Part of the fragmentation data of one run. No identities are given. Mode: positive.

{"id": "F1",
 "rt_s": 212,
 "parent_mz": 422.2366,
 "ions": [[108.0799,4],[130.0637,100],[131.0667,12],[150.0884,6],[168.1005,46],[169.1038,6],[180.1013,38],[293.1856,6]]}

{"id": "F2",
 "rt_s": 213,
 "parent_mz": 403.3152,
 "ions": [[145.1004,9],[159.1162,7],[173.1320,5],[175.1487,5],[185.1313,6],[199.1507,6],[201.1659,5],[215.1834,6],[229.2001,5],[239.1770,10],[253.1967,5],[385.3090,20],[400.3579,81],[401.3596,100]]}

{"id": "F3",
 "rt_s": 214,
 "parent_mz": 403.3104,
 "ions": [[109.0987,5],[121.1014,6],[133.1012,4],[145.0985,8],[159.1161,7],[187.1470,5],[199.1446,7],[215.1792,6],[225.1626,5],[239.1790,4],[253.1925,7],[385.3116,9],[400.3544,94],[401.3611,100]]}

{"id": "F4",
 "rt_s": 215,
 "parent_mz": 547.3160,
 "ions": [[255.1485,38],[256.1510,7],[422.2426,100],[423.2459,28]]}

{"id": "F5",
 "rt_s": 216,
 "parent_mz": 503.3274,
 "ions": [[133.1009,6],[255.1848,100],[256.1898,48],[257.1967,11],[273.2188,9],[379.2570,11],[380.2654,12],[444.3042,4]]}

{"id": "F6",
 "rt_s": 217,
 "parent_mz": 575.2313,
 "ions": [[126.0879,9],[149.0750,8],[279.1673,7],[291.9326,6],[319.1990,6],[330.0943,82],[331.0929,15],[337.1993,10],[450.1568,100],[451.1607,19],[452.1645,7],[452.2386,6],[560.2492,6],[575.2386,6]]}

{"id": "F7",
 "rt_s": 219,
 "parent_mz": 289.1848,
 "ions": [[199.0857,52],[200.0919,13],[212.1009,13],[213.1011,60],[214.1075,14],[227.1181,28],[228.1244,70],[243.1485,86],[244.1490,14],[257.1616,52],[258.1716,100],[259.1469,31],[259.1723,21],[274.1632,13]]}

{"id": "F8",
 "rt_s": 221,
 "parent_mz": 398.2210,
 "ions": [[107.0848,40],[115.9568,100],[116.9703,63],[119.0847,55],[123.1177,60],[133.9672,72],[227.0335,39],[243.9366,45],[257.2110,80],[269.9401,34],[337.1983,47],[338.2124,40],[355.9574,37],[393.9628,54]]}

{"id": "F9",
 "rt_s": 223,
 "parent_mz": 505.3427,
 "ions": [[119.0808,6],[145.0993,7],[152.0684,6],[203.1798,5],[255.1843,100],[256.1910,68],[257.1935,13],[380.2658,11],[381.2705,13],[382.2802,9],[503.3374,6],[505.3494,12]]}

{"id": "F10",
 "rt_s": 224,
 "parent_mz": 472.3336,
 "ions": [[107.0829,10],[149.0945,23],[161.1331,29],[185.1297,12],[271.2033,100],[272.2088,21],[383.2937,26],[394.3127,18],[395.3031,11],[412.3183,65],[413.3193,19],[454.3242,11],[455.3344,11],[472.3400,15]]}

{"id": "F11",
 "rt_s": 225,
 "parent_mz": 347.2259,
 "ions": [[130.0635,24],[149.0690,55],[158.0573,22],[172.0748,16],[175.0857,100],[176.0863,12],[192.0617,29],[218.0805,61],[219.0803,16],[221.0918,44],[244.2052,15],[270.1819,19],[287.2103,42],[330.2061,16]]}

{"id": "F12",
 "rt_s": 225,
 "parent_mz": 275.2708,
 "ions": [[88.0730,12],[102.0876,13],[105.0717,7],[106.0858,36],[145.0642,10],[173.1108,5],[201.0489,4],[212.2379,11],[230.2491,24],[256.2620,100],[257.2668,15]]}

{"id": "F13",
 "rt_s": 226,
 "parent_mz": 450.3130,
 "ions": [[147.1156,27],[158.0798,41],[161.1333,29],[175.1479,36],[177.1258,34],[187.1470,22],[189.1618,29],[201.1619,66],[215.1782,48],[321.2575,67],[339.2670,98],[340.2691,25],[414.3001,100],[415.3009,33]]}

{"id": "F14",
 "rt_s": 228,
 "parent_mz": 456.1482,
 "ions": [[105.0688,5],[119.0836,5],[121.1025,6],[145.0999,6],[149.1019,6],[161.1304,7],[263.0812,100],[264.0845,18],[281.0912,33],[291.0764,7],[309.0852,17],[310.0926,7],[399.3290,15],[400.3269,10]]}

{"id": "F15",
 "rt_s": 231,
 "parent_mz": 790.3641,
 "ions": [[101.0506,5],[105.0685,52],[106.0731,5],[121.0623,40],[129.0502,9],[147.0646,9],[267.1186,26],[268.1270,10],[387.1811,35],[388.1805,9],[404.2091,5],[409.1617,100],[410.1601,13],[759.6401,5]]}

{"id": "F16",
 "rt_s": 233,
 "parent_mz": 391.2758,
 "ions": [[107.0851,20],[145.0996,21],[147.1150,34],[159.1134,20],[161.1320,18],[199.1487,18],[201.1631,29],[213.1626,18],[215.1786,100],[216.1827,17],[309.2565,22],[327.2664,41],[337.2521,18],[355.2621,24]]}

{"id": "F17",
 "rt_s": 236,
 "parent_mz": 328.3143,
 "ions": [[170.1533,32],[175.0372,66],[176.0417,23],[183.0757,22],[183.1145,22],[186.2205,100],[188.1617,53],[189.1658,22],[195.0525,17],[197.0534,16],[199.1104,27],[243.0612,31],[271.1075,17],[309.1521,21]]}

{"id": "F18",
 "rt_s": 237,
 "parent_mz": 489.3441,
 "ions": [[135.1145,22],[145.0997,22],[147.1147,25],[177.1623,25],[187.1469,37],[189.1620,66],[201.1627,77],[203.1790,29],[205.1576,100],[206.1600,22],[219.1729,47],[407.3295,59],[408.3356,24],[425.3418,36]]}

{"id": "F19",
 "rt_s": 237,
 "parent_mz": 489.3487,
 "ions": [[145.1015,13],[147.1147,21],[159.1147,20],[161.1312,16],[175.1458,26],[177.1627,21],[187.1473,39],[189.1631,61],[201.1613,76],[203.1775,24],[205.1573,100],[206.1596,20],[219.1727,37],[407.3319,35]]}

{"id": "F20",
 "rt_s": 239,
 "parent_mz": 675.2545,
 "ions": [[496.1825,3],[497.1760,3],[555.1923,4],[556.1934,4],[557.1901,3],[557.2272,3],[643.2407,3],[644.2516,7],[645.2490,4],[646.2319,6],[660.2365,14],[661.2325,7],[662.2399,5],[675.2617,100]]}

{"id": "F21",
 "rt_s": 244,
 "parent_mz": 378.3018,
 "ions": [[95.0560,9],[122.0750,8],[151.0689,7],[175.0320,7],[305.2929,100],[306.2937,18],[331.2081,10],[332.3064,36],[333.3023,8],[334.3230,7],[335.1929,8],[338.1775,8],[339.2218,15],[378.3074,41]]}

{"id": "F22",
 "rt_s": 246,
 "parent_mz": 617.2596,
 "ions": [[95.0829,11],[109.0953,7],[131.0846,8],[265.0130,12],[282.9762,7],[283.0173,100],[284.0226,12],[335.2572,29],[336.2531,8],[393.9614,7],[415.9754,8],[477.9875,14],[540.0033,33],[558.0169,12]]}

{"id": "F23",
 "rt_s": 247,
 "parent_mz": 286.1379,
 "ions": [[115.0519,16],[135.0418,20],[143.0476,22],[159.0428,5],[171.0430,18],[173.0581,6],[201.0531,100],[202.0568,14]]}

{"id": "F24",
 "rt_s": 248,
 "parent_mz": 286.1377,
 "ions": [[115.0524,23],[135.0427,27],[143.0477,24],[159.0431,6],[171.0427,24],[173.0583,10],[201.0534,100],[202.0566,13]]}

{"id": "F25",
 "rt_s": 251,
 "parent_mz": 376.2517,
 "ions": [[126.0545,10],[147.1156,8],[208.1445,19],[209.1279,74],[210.1121,11],[218.1278,32],[219.1128,9],[275.1742,43],[292.2026,97],[293.1881,50],[294.1892,10],[302.1842,100],[303.1869,18],[357.2802,10]]}

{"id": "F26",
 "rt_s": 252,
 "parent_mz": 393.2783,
 "ions": [[209.1244,9],[218.1278,5],[275.1723,5],[292.2016,14],[293.1836,9],[302.1868,19],[303.1887,6],[376.2603,100],[377.2579,23]]}

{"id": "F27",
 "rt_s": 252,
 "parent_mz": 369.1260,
 "ions": [[117.0319,13],[136.0518,7],[137.0580,7],[145.0275,75],[146.0329,13],[149.0591,11],[151.0733,8],[161.0599,19],[177.0535,100],[178.0583,17],[221.0601,5],[225.0915,9],[253.0852,25],[285.1079,13]]}

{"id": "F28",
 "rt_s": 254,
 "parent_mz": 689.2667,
 "ions": [[205.1165,23],[275.0905,29],[297.1234,25],[403.1649,24],[403.2878,26],[530.2109,32],[602.0134,26],[622.0336,27],[658.2589,51],[659.2820,24],[661.2860,26],[674.2597,100],[675.2745,30],[676.2628,35]]}

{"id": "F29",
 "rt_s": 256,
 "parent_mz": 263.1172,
 "ions": [[91.0525,10],[97.0247,9],[98.9747,26],[100.9901,12],[112.9903,16],[127.0372,11],[131.0002,58],[131.0839,12],[149.0110,100],[158.9972,9],[165.0027,10],[167.0220,27],[191.0200,10],[195.0149,10]]}

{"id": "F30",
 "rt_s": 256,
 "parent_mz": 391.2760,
 "ions": [[145.1002,64],[147.1159,20],[149.1314,26],[159.1160,17],[161.1316,14],[199.1477,31],[201.1634,27],[213.1631,24],[215.1797,25],[227.1795,14],[309.2579,100],[310.2606,22],[337.2523,24],[355.2628,46]]}

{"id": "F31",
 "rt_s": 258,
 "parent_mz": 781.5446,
 "ions": [[145.1000,7],[245.1504,6],[309.2569,78],[310.2585,17],[319.2383,7],[327.2680,7],[337.2522,30],[355.2643,100],[356.2667,27],[373.2738,89],[374.2783,30],[391.2849,26],[392.2873,6],[393.2594,6]]}

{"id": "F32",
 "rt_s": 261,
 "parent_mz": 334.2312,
 "ions": [[86.0952,63],[103.8715,9],[105.0691,8],[112.0747,14],[123.0437,100],[154.1224,17],[163.0734,10],[213.1236,12],[224.1976,30]]}

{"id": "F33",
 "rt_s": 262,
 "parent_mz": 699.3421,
 "ions": [[277.1405,12],[347.0921,8],[358.1681,35],[358.6654,24],[359.1712,5],[365.1085,11],[421.1394,6],[537.3060,100],[538.3087,21],[539.3159,6]]}

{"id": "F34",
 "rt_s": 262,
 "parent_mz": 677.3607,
 "ions": [[109.0998,8],[121.1005,10],[123.1156,7],[135.1157,14],[149.1324,11],[159.1161,8],[163.1483,8],[173.1315,13],[187.1485,8],[243.2110,27],[261.2219,100],[262.2258,21],[335.2596,25],[353.2706,17]]}

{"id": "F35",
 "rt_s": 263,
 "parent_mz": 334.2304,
 "ions": [[86.0961,31],[93.0672,19],[98.0727,17],[107.0848,33],[123.0430,100],[123.1165,18],[124.0527,23],[161.0979,17],[182.1516,17],[204.1168,17],[209.0261,17],[223.0925,22],[249.1412,17],[322.0981,18]]}

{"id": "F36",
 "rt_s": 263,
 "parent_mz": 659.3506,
 "ions": [[85.0283,14],[91.0368,15],[95.0844,14],[97.0274,25],[109.0274,18],[127.0376,30],[133.0972,16],[145.1006,15],[149.1334,16],[161.1344,14],[183.0670,20],[261.2212,41],[335.2604,100],[336.2630,26]]}

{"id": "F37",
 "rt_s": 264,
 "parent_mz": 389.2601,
 "ions": [[145.0996,44],[147.1161,100],[157.0998,19],[159.1168,21],[161.1312,19],[197.1324,23],[199.1490,29],[211.1481,21],[213.1642,39],[307.2425,24],[325.2530,68],[326.2586,20],[335.2372,20],[353.2498,26]]}

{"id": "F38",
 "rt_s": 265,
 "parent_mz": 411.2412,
 "ions": [[84.0796,38],[121.0989,43],[157.1000,38],[167.0954,100],[171.1199,30],[175.1463,30],[180.0978,47],[191.0253,31],[197.1283,33],[209.0829,38],[223.0787,30],[225.1677,43],[349.3038,36],[409.2524,62]]}

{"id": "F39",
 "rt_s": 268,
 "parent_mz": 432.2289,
 "ions": [[91.0537,7],[107.0846,23],[111.0441,10],[119.0846,100],[120.0878,12],[133.1027,8],[135.0792,64],[136.0825,11],[151.1132,9],[161.1344,9],[197.1346,9],[255.2106,9],[289.2105,10],[331.2250,14]]}

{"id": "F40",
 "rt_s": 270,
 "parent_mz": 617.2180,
 "ions": [[173.1322,16],[246.9597,20],[264.9677,66],[282.9761,69],[283.0219,25],[300.9926,100],[317.1798,85],[335.1925,42],[413.9752,19],[475.9910,17],[477.9941,29],[540.0129,61],[557.2200,17],[558.0246,23]]}

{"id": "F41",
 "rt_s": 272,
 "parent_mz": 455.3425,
 "ions": [[109.0982,14],[119.0851,17],[135.1138,14],[155.0097,21],[159.1180,14],[161.1320,14],[173.1337,15],[187.1487,17],[189.1615,20],[191.1797,48],[201.1628,31],[203.1789,30],[219.1748,18],[285.2430,100]]}

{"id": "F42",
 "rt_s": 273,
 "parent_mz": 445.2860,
 "ions": [[173.0961,27],[181.1221,22],[183.1182,19],[227.1433,23],[245.1538,17],[265.1598,21],[283.1694,22],[301.1819,29],[311.2004,20],[331.2260,27],[391.2649,21],[409.2755,52],[427.2856,100],[428.2870,27]]}

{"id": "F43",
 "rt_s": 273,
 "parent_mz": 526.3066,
 "ions": [[145.0998,31],[147.1153,9],[149.1326,14],[159.1161,9],[199.1499,16],[201.1648,13],[213.1642,11],[215.1800,16],[309.2596,100],[310.2617,24],[319.2440,9],[337.2538,18],[355.2639,43],[356.2692,12]]}

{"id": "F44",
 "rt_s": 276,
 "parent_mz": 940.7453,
 "ions": [[129.1009,17],[155.1247,4],[181.0938,6],[187.1072,100],[188.1080,8],[209.0955,13],[210.0952,4],[242.1882,5],[298.1422,8],[300.1499,7],[316.1541,6],[428.2455,4],[499.2888,7],[849.4026,6]]}

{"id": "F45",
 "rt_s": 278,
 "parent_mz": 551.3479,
 "ions": [[134.0963,4],[136.1115,38],[137.1149,7],[180.1019,100],[181.1043,9],[259.1819,20],[260.1891,7],[300.1799,8],[301.1926,6],[426.2780,12],[427.2843,5],[467.2766,5],[531.4095,5],[549.4268,9]]}

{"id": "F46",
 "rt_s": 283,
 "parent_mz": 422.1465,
 "ions": [[242.1090,8],[256.1248,9],[257.1290,5],[270.1409,100],[271.1454,20],[284.1570,26],[285.1591,7],[342.1611,8],[344.1769,12]]}

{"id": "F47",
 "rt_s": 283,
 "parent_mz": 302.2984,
 "ions": [[88.0715,36],[100.0725,22],[102.9684,20],[119.0860,42],[157.0966,35],[221.9112,24],[258.2812,23],[284.2960,100],[285.2561,22],[285.3033,45]]}

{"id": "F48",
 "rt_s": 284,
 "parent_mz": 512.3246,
 "ions": [[86.0931,5],[104.1048,29],[124.9997,5],[184.0742,100],[185.0776,11]]}

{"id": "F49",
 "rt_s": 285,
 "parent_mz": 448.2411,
 "ions": [[91.0533,14],[95.0841,9],[116.0691,15],[129.0683,10],[131.0149,9],[131.0858,21],[132.0099,100],[145.1002,13],[159.1157,13],[192.0330,14],[388.2342,34],[389.2351,12],[402.2453,22],[403.2483,12]]}

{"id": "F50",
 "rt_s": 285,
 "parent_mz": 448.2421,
 "ions": [[86.0046,11],[91.0538,11],[105.0685,15],[116.0680,12],[117.0686,7],[129.0687,8],[131.0855,13],[132.0107,100],[145.1018,12],[157.0997,10],[192.0342,14],[342.2264,9],[388.2302,17],[402.2493,18]]}

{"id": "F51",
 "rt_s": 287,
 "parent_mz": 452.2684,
 "ions": [[119.0852,8],[133.1028,7],[135.1173,13],[137.0605,7],[155.0098,7],[177.0922,14],[201.1631,9],[219.1976,8],[280.2616,26],[311.2598,100],[312.2638,33],[357.2805,46],[358.2854,8],[431.2444,9]]}

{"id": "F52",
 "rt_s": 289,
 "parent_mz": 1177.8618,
 "ions": [[339.2690,6],[357.2794,100],[358.2831,25],[375.2904,16],[785.5952,9],[786.5989,4]]}

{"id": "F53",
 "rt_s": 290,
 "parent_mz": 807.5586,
 "ions": [[413.2675,11],[415.2830,100],[416.2861,25],[433.2924,6]]}

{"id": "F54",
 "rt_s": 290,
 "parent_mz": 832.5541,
 "ions": [[155.0090,19],[173.0211,6],[229.0472,16],[268.2626,7],[299.2588,100],[300.2617,25],[357.2811,7],[379.2255,8],[401.3384,4],[422.2661,13],[423.2719,4],[440.2799,56],[441.2773,13]]}

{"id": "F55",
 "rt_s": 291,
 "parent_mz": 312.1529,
 "ions": [[103.0534,7],[112.0746,5],[115.0528,5],[131.0488,13],[141.0695,90],[142.0718,16],[169.0649,100],[170.0693,12],[197.0599,34],[198.0652,7],[199.0748,23],[227.0701,38],[228.0739,5]]}

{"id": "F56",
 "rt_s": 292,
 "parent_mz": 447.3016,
 "ions": [[133.1011,41],[145.1012,27],[147.1169,20],[159.1168,29],[171.1174,23],[173.1322,51],[187.1492,54],[239.1790,21],[279.2125,28],[297.2211,40],[315.2338,100],[333.2431,21],[411.2899,72],[429.3010,69]]}

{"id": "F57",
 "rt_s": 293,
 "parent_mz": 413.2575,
 "ions": [[85.0646,38],[145.1014,39],[159.1175,43],[161.1334,82],[169.0999,49],[173.0953,42],[189.0196,48],[191.1120,49],[213.1701,65],[215.1786,68],[247.1615,40],[337.2504,100],[355.2593,77],[357.2738,47]]}

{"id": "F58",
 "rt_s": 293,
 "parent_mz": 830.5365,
 "ions": [[109.0252,4],[121.1016,5],[155.0100,6],[216.0654,7],[299.2574,100],[300.2631,19],[379.2263,12],[383.3355,5],[395.2805,7],[422.2673,12],[437.1885,5],[440.2809,49],[441.2733,15],[670.4352,6]]}

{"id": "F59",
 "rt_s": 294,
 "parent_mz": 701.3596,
 "ions": [[93.0650,15],[175.1121,15],[184.0747,17],[196.0652,18],[257.1532,14],[347.0941,16],[393.2504,14],[455.3125,16],[539.3267,100],[540.3322,30],[541.3286,21],[584.3033,14],[622.0328,16],[644.0197,15]]}

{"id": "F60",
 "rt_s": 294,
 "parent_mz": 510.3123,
 "ions": [[135.1162,19],[137.1070,100],[145.1045,13],[149.1323,21],[175.1474,15],[185.1312,16],[201.1634,34],[236.0920,21],[321.2562,26],[339.2690,35],[449.2567,14],[475.3744,39],[476.3705,16],[493.3841,17]]}

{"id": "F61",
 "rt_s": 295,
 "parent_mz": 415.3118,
 "ions": [[107.0856,20],[133.0972,18],[145.0986,26],[147.1162,21],[157.0998,16],[159.1156,19],[171.1184,20],[187.1445,16],[213.1635,24],[215.1821,26],[227.1772,24],[241.1979,18],[397.3116,100],[398.3163,21]]}

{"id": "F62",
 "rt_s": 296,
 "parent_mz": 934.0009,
 "ions": [[171.1138,17],[187.1087,100],[260.1573,15],[274.0811,17],[299.1456,15],[343.1467,29],[371.1402,84],[372.1406,19],[456.2287,26],[457.2311,16],[484.2212,87],[485.2351,24],[597.3052,38],[598.3071,16]]}

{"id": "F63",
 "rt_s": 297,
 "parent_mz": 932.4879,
 "ions": [[171.1117,16],[187.1074,100],[188.1129,15],[274.0869,29],[298.1371,14],[343.1460,13],[359.2290,14],[371.1397,78],[456.2258,15],[484.2189,72],[485.2249,20],[499.2812,19],[597.3095,50],[598.3147,15]]}

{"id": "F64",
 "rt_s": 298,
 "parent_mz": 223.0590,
 "ions": [[91.0521,14],[134.9634,16],[136.9537,11],[148.9415,11],[169.0376,13],[191.0048,64],[196.9725,17],[207.0310,61],[208.0366,27],[209.0092,100],[210.0125,12],[211.0200,13]]}

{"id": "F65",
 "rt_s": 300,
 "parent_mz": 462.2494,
 "ions": [[120.9633,7],[151.0710,7],[165.0878,7],[173.1318,6],[191.1129,12],[195.0052,22],[299.2569,56],[300.2581,9],[308.9485,13],[339.2557,14],[401.2075,12],[419.2179,100],[420.2180,15],[435.1801,8]]}

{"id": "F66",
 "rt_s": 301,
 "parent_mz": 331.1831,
 "ions": [[173.0600,20],[187.0763,11],[191.1054,27],[197.0970,24],[203.1068,14],[205.1233,13],[215.1066,100],[216.1116,17],[217.1205,12],[225.1283,30],[229.1227,21],[243.1390,23],[267.1746,34],[285.1844,54]]}

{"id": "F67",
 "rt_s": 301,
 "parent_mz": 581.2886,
 "ions": [[95.0847,19],[109.0998,15],[123.1148,22],[133.0990,16],[135.1163,12],[147.1156,20],[149.1316,11],[161.1305,21],[163.1489,18],[175.1457,12],[245.2269,77],[263.2381,100],[264.2432,30],[337.2773,54]]}

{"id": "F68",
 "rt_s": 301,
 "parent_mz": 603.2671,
 "ions": [[85.0271,6],[107.0916,5],[201.0514,5],[212.9845,6],[231.0023,7],[249.0028,13],[272.1064,6],[285.1813,5],[328.2630,5],[341.0578,9],[377.2671,100],[378.2682,28],[505.3278,7],[585.2703,6]]}

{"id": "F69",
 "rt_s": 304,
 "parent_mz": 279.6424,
 "ions": [[104.1068,13],[110.9717,13],[124.9985,68],[136.9315,20],[154.9407,15],[166.0596,18],[172.9541,31],[181.0245,24],[184.0735,100],[190.9627,21],[198.9678,27],[216.9796,44],[228.9797,11],[240.0975,22]]}

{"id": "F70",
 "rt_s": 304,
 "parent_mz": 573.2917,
 "ions": [[155.0107,14],[313.2742,100],[314.2769,21]]}

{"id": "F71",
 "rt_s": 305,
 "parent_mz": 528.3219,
 "ions": [[135.1152,11],[149.1325,11],[161.1322,15],[201.1640,15],[211.1480,14],[215.1799,28],[218.0807,17],[229.1593,18],[236.0921,39],[321.2577,26],[339.2692,60],[340.2713,13],[492.3121,100],[493.3157,34]]}

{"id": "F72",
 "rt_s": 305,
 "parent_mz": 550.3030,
 "ions": [[104.1026,5],[105.1106,4],[165.0908,5],[184.0758,9],[321.2519,5],[397.2686,4],[492.3145,7],[514.2933,6],[532.3048,100],[533.3042,21],[534.3005,5],[548.2912,8]]}

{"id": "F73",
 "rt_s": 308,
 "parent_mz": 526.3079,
 "ions": [[149.1313,17],[161.1326,19],[203.1425,17],[211.1494,18],[215.1791,32],[218.0795,22],[229.1562,26],[231.1764,20],[236.0929,52],[321.2565,35],[337.2504,17],[339.2679,61],[492.3141,100],[493.3145,26]]}

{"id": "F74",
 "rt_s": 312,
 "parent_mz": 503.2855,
 "ions": [[119.0840,35],[131.0849,26],[133.1013,32],[147.1164,27],[195.0035,35],[203.1793,41],[204.1843,26],[216.0564,26],[269.2290,28],[330.2809,70],[331.2815,30],[361.2748,100],[362.2810,29],[501.3566,52]]}

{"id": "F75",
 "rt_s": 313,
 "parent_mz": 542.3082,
 "ions": [[104.1052,24],[146.9807,20],[184.0732,18],[337.2742,19],[338.2777,5],[483.2490,100],[484.2506,28],[485.2532,4]]}

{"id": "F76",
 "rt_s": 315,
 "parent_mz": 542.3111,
 "ions": [[104.1059,37],[146.9810,21],[184.0730,45],[337.2742,17],[338.2765,4],[483.2489,100],[484.2531,27],[485.2551,4]]}

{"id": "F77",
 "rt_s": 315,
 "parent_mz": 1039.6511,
 "ions": [[104.1056,10],[184.0730,22],[502.3302,5],[520.3408,100],[521.3445,25],[522.3467,4]]}

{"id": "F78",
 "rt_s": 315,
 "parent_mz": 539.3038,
 "ions": [[104.1056,42],[146.9813,17],[184.0722,9],[240.0997,4],[337.2069,7],[337.2758,18],[473.1973,8],[483.2491,100],[502.3303,11]]}

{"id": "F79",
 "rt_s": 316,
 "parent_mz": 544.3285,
 "ions": [[104.1057,20],[124.9987,5],[184.0730,100],[185.0761,6],[483.2492,17],[484.2534,5]]}

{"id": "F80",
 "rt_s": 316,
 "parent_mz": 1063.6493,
 "ions": [[104.1059,31],[184.0726,57],[185.0765,4],[483.2501,12],[502.3282,6],[520.3405,100],[521.3447,26],[522.3470,4],[526.3299,4],[542.3230,22],[543.3259,6],[544.3402,94],[545.3456,26],[546.3475,5]]}

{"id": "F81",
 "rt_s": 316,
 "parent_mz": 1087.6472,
 "ions": [[104.1059,35],[184.0745,44],[483.2457,7],[507.2503,9],[520.3403,20],[521.3438,7],[526.3320,5],[542.3228,14],[543.3239,6],[544.3411,100],[545.3434,27],[546.3488,8],[566.3207,18],[568.3411,17]]}

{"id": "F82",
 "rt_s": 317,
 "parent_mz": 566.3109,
 "ions": [[104.1056,41],[124.9974,6],[146.9809,15],[184.0728,100],[185.0770,5],[507.2476,67],[508.2526,17],[550.3301,5]]}

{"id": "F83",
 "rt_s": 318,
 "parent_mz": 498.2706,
 "ions": [[98.9819,10],[144.0763,11],[145.0848,8],[155.0116,18],[165.0908,10],[173.0197,12],[179.0681,7],[184.0728,35],[198.9751,8],[205.1228,7],[313.2733,100],[314.2756,21],[326.2715,15],[337.2672,10]]}

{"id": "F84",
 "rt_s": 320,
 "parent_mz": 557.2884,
 "ions": [[95.0852,11],[109.1002,9],[123.1168,5],[137.1324,7],[190.9990,4],[221.2276,6],[239.2360,65],[240.2405,12],[257.2479,17],[313.2742,100],[314.2763,22]]}

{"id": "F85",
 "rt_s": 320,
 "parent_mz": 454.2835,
 "ions": [[98.9827,5],[109.1014,6],[155.0070,14],[239.2340,7],[257.2478,8],[282.2773,9],[313.2747,100],[314.2769,18]]}

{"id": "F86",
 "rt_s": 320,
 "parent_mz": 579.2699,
 "ions": [[155.0094,9],[212.9844,6],[230.9937,10],[249.0030,12],[341.0533,9],[353.2669,100],[354.2698,27]]}

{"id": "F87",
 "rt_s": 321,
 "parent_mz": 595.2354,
 "ions": [[182.9955,21],[201.0085,31],[264.9682,42],[282.9816,60],[300.9919,100],[313.2100,35],[331.2151,50],[339.2900,14],[357.0204,13],[369.2331,25],[375.0285,18],[387.2347,14],[535.2282,13],[577.2310,15]]}

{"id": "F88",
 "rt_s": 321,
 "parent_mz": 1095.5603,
 "ions": [[190.9995,5],[239.2368,24],[240.2389,7],[313.2722,10],[537.3050,16],[538.3072,6],[539.2897,100],[540.2950,22],[541.2896,10]]}

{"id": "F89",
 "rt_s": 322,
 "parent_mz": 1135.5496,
 "ions": [[249.0068,8],[341.0570,4],[353.2668,97],[354.2715,15],[539.2888,5],[579.2812,100],[580.2875,30],[581.2792,10]]}

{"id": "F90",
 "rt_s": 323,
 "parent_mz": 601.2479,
 "ions": [[98.9834,4],[109.0984,4],[135.1134,6],[155.0112,14],[261.0322,7],[265.2551,9],[270.9861,6],[335.0693,5],[339.2908,100],[340.2961,26]]}

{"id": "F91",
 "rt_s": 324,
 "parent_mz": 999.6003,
 "ions": [[187.1487,45],[191.1792,27],[201.1631,51],[203.1794,29],[235.1335,67],[247.1708,22],[391.2992,39],[409.3140,24],[419.2943,33],[437.3047,100],[438.3094,30],[453.2989,37],[455.3198,32],[481.2942,31]]}

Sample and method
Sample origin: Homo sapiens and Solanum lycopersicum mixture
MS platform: maXis
Run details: material: mixture of human serum (NIST SRM 1950), human fecal extracts and tomato seedling extract; extract: 70/30 methanol/water, SPE Oasis HLB; serum percent: 40
Title: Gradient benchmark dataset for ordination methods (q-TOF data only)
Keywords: Non targeted LC-MS/MS, metabolomics, Benchmarking dataset, Gradient benchmarking dataset, Pyramid benchmarking dataset
